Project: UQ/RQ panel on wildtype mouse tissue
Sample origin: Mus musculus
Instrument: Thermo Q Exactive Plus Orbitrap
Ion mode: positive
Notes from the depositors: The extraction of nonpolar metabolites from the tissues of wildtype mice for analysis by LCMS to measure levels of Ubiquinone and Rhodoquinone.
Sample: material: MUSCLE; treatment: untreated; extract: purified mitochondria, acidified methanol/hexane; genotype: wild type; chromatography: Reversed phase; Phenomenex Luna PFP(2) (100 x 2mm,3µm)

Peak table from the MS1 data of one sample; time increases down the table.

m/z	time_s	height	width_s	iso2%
788.610	551	1.9e4	14	-
884.692	551	1.7e4	2	-
792.590	551	1.9e4	6	-
913.718	551	2.1e4	23	-
713.447	551	1.9e4	5	-
702.413	551	1.8e4	12	-
775.581	551	1.6e4	3	-
915.689	551	1.6e4	4	-
941.715	551	1.4e4	3	-
858.662	552	1.4e4	6	-
880.620	552	1.3e4	5	-
819.594	552	1.5e4	12	-
881.636	552	1.3e4	2	-
907.670	552	2.5e4	8	-
891.686	552	2.4e4	18	-
753.512	552	2.2e4	7	-
702.521	552	1.6e4	2	-
617.470	552	1.5e4	16	-
939.724	552	1.5e4	4	-
872.739	552	1.5e4	4	-
777.583	552	1.4e4	8	-
667.643	552	1.3e4	21	-
885.703	552	1.8e4	1	-
748.555	553	2.2e4	5	-
793.585	553	1.6e4	1	-
611.621	553	2.7e4	45	-
732.551	553	1.9e4	2	-
841.676	553	1.7e4	3	99
817.473	553	1.5e4	1	-
630.621	553	3.2e4	29	-
723.510	553	2.8e4	38	-
682.485	553	1.9e4	8	-
892.687	553	1.9e4	2	-
690.525	553	1.8e4	31	-
649.447	553	1.6e4	1	-
749.536	553	1.4e4	1	-
915.701	553	1.4e4	2	-
897.731	553	5.4e4	26	-
923.753	553	4.6e4	5	37
894.708	553	4.3e4	35	-
922.734	553	4.2e4	6	-
911.708	553	3.6e4	44	-
935.709	553	2.6e4	3	-
910.698	553	2.6e4	19	-
817.449	553	2.4e4	7	-
669.425	553	2.4e4	15	-
884.694	553	2.3e4	3	-
918.700	553	2.2e4	4	-
835.574	553	2.0e4	8	-
943.720	553	1.8e4	3	80
939.726	553	1.7e4	2	-
767.538	553	1.7e4	2	-
899.751	553	1.5e4	3	-
863.616	553	1.5e4	4	-
858.670	553	1.5e4	4	-
721.499	553	1.4e4	10	-
705.509	553	1.4e4	8	-
857.660	553	1.3e4	9	-
887.708	553	1.3e4	4	-
632.555	553	1.3e4	1	-
934.690	553	1.3e4	6	-
764.557	553	1.2e4	11	-
689.536	554	1.5e4	3	-
639.618	554	1.3e4	3	-
796.540	554	1.8e4	1	-
673.526	554	1.4e4	3	-
753.502	554	1.4e4	1	-
727.464	555	2.0e4	11	-
601.467	555	2.0e4	14	-
689.525	555	1.5e4	5	-
735.544	555	1.3e4	1	-
898.741	555	2.3e4	2	-
935.703	555	1.9e4	3	-
835.571	555	1.9e4	6	-
748.551	555	1.8e4	8	-
732.541	555	1.6e4	2	-
673.538	555	1.3e4	1	-
886.702	555	1.8e4	8	-
788.600	555	1.6e4	1	-
619.438	556	1.2e4	5	-
632.649	556	1.9e4	10	-
861.598	556	1.3e4	4	-
934.882	556	2.5e4	23	-
880.628	556	1.4e4	2	-
700.557	556	1.5e4	10	-
880.610	556	1.4e4	4	-
717.552	556	1.3e4	6	-
750.523	556	3.0e4	59	-
638.618	556	2.7e4	7	-
648.471	556	1.5e4	11	-
943.718	556	1.5e4	4	-
774.584	556	1.5e4	8	-
892.677	556	1.4e4	1	-
753.516	557	1.8e4	2	-
656.526	557	1.5e4	18	-
881.640	557	1.3e4	1	-
638.640	557	2.0e4	1	-
796.525	557	1.7e4	3	-
843.696	557	1.2e4	3	-
639.618	557	1.2e4	9	-
649.444	557	1.8e4	6	-
863.614	557	1.4e4	5	-
661.507	557	1.4e4	1	-
733.543	558	1.4e4	9	-
673.534	558	1.5e4	3	-
841.677	558	1.5e4	1	-
666.464	558	1.3e4	4	-
908.677	558	1.3e4	6	-
885.699	558	2.5e4	6	-
935.703	558	2.3e4	2	-
753.516	558	1.7e4	1	-
705.514	558	1.3e4	3	-
761.577	558	1.3e4	12	-
674.506	558	1.3e4	6	-
716.553	558	2.4e4	13	-
751.526	558	2.2e4	16	-
796.530	558	1.8e4	3	-
788.613	558	1.8e4	7	-
881.633	558	1.4e4	2	-
773.434	559	2.9e4	20	-
907.665	559	2.3e4	8	-
870.715	559	2.3e4	9	-
912.715	559	2.1e4	15	-
702.535	559	2.0e4	8	-
939.730	559	1.6e4	4	-
659.510	559	1.5e4	4	-
837.581	559	1.3e4	3	-
885.697	559	1.9e4	5	-
935.885	559	1.7e4	20	-
879.608	559	2.6e4	24	-
933.692	559	2.1e4	15	-
925.757	559	1.7e4	4	-
892.687	559	1.7e4	5	-
951.671	559	1.2e4	4	-
732.556	559	2.0e4	6	-
751.529	559	2.0e4	5	-
854.587	559	1.4e4	27	-
746.563	559	1.3e4	10	-
744.581	560	1.5e4	33	-
889.674	560	1.3e4	2	-
645.501	560	1.6e4	2	-
899.748	560	1.6e4	1	-
841.680	560	1.6e4	2	-
659.506	560	1.4e4	2	-
880.607	560	1.3e4	1	-
605.419	560	1.7e4	27	-
730.560	560	1.7e4	3	-
915.698	560	1.5e4	5	-
610.630	560	5.2e4	1	-
924.760	560	1.9e4	6	-
937.710	560	1.9e4	3	-
865.667	560	1.5e4	10	-
886.697	560	1.4e4	3	-
835.578	561	1.6e4	2	-
796.540	561	1.4e4	1	-
817.447	561	2.0e4	3	-
935.705	561	1.8e4	1	-
753.509	561	1.7e4	5	-
733.542	561	1.2e4	3	-
682.481	561	1.9e4	1	-
673.537	561	1.4e4	2	-
614.488	562	2.7e4	25	-
727.457	562	1.6e4	1	-
686.428	562	3.7e4	21	-
702.523	562	1.6e4	1	-
880.626	562	1.3e4	2	-
726.456	562	2.2e4	41	-
793.603	562	1.5e4	3	-
937.706	562	1.7e4	2	-
817.470	562	1.4e4	3	-
774.585	563	1.6e4	7	-
677.492	563	1.5e4	1	-
891.695	563	2.0e4	1	-
693.482	563	1.5e4	2	-
619.439	563	1.4e4	5	-
749.549	563	1.3e4	2	-
682.486	563	2.2e4	22	-
710.511	563	2.0e4	16	-
791.552	563	1.5e4	8	-
777.583	563	1.5e4	18	-
706.509	563	1.2e4	1	-
915.680	563	1.2e4	2	-
817.447	563	1.8e4	2	-
881.632	563	1.3e4	3	-
870.720	563	2.0e4	1	-
907.663	563	1.8e4	1	-
705.512	563	1.5e4	12	-
689.528	564	1.6e4	12	-
721.503	564	1.2e4	4	-
796.533	564	1.5e4	1	-
738.541	564	1.3e4	11	-
757.457	564	1.2e4	2	-
661.504	565	2.2e4	22	-
648.480	565	1.9e4	1	-
617.480	565	1.5e4	2	-
624.611	565	1.2e4	2	-
883.678	565	2.8e4	23	-
835.569	565	1.9e4	11	-
788.610	565	1.7e4	6	-
933.692	565	1.6e4	6	-
